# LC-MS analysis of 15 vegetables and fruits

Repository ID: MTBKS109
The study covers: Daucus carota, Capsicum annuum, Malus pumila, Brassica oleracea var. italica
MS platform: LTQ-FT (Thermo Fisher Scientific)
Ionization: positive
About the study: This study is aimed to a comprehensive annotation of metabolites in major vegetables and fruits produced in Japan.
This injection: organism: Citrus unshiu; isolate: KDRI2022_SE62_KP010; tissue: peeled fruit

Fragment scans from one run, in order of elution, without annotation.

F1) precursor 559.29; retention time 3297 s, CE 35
Large [over 15%] | 325.25,359.43,377.37,395.28,413.15,429.27,455.22,489.19,499.20,515.16,517.24,541.10
Small [up to 15%] | 481.47,523.57

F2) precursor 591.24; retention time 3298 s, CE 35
Large [over 15%] | 175.01,177.15,207.16,208.13,309.28,350.65,368.89,370.12,410.31,495.11,524.35,555.69,574.07,575.11

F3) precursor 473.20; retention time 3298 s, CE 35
Large [over 15%] | 180.09,267.00,295.07,327.43,393.51,409.62,414.44,428.52,430.53,435.04,442.53,446.43,456.37,457.26

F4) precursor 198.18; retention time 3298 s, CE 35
Large [over 15%] | 68.92,80.89,82.91,92.91,94.94,96.93,100.01,106.99,111.04,114.01,120.90,128.02,151.97,179.98

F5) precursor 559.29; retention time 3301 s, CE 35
Large [over 15%] | 325.30,377.24,395.32,429.18,489.23,515.42,536.16,541.49,550.08
Small [up to 15%] | 335.27,366.26,412.86,455.09,540.82

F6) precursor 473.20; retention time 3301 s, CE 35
Large [over 15%] | 180.08,184.36,228.22,267.29,295.14,310.97,327.15,383.02,394.23,428.21,456.03,457.13,457.94,464.88

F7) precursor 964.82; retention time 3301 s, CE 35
Large [over 15%] | 634.28,686.51,855.68,903.30,946.07
Small [up to 15%] | 345.29,700.25

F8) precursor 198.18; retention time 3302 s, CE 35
Large [over 15%] | 68.79,80.93,82.88,92.92,94.93,96.88,99.95,106.90,111.00,120.90,128.03,152.02,156.05,180.01

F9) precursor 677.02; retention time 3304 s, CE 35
Large [over 15%] | 370.11,393.48,410.23,411.30,428.23,429.29,497.05,658.23,659.30
Small [up to 15%] | 289.28,342.46,407.37,546.09,594.98

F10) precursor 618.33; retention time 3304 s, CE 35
Large [over 15%] | 499.34,558.32
Small [up to 15%] | 481.32,574.28

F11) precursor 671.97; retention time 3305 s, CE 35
Large [over 15%] | 340.27,349.14,456.32,500.26,509.28,517.25,539.46,620.47,627.21,628.11,633.30,636.36,648.11,653.31

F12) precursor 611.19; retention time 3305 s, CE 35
Large [over 15%] | 448.53,465.15,549.15,566.57,567.53,575.02,588.91,592.79,593.40
Small [up to 15%] | 303.12,363.51,528.82,551.33,565.30
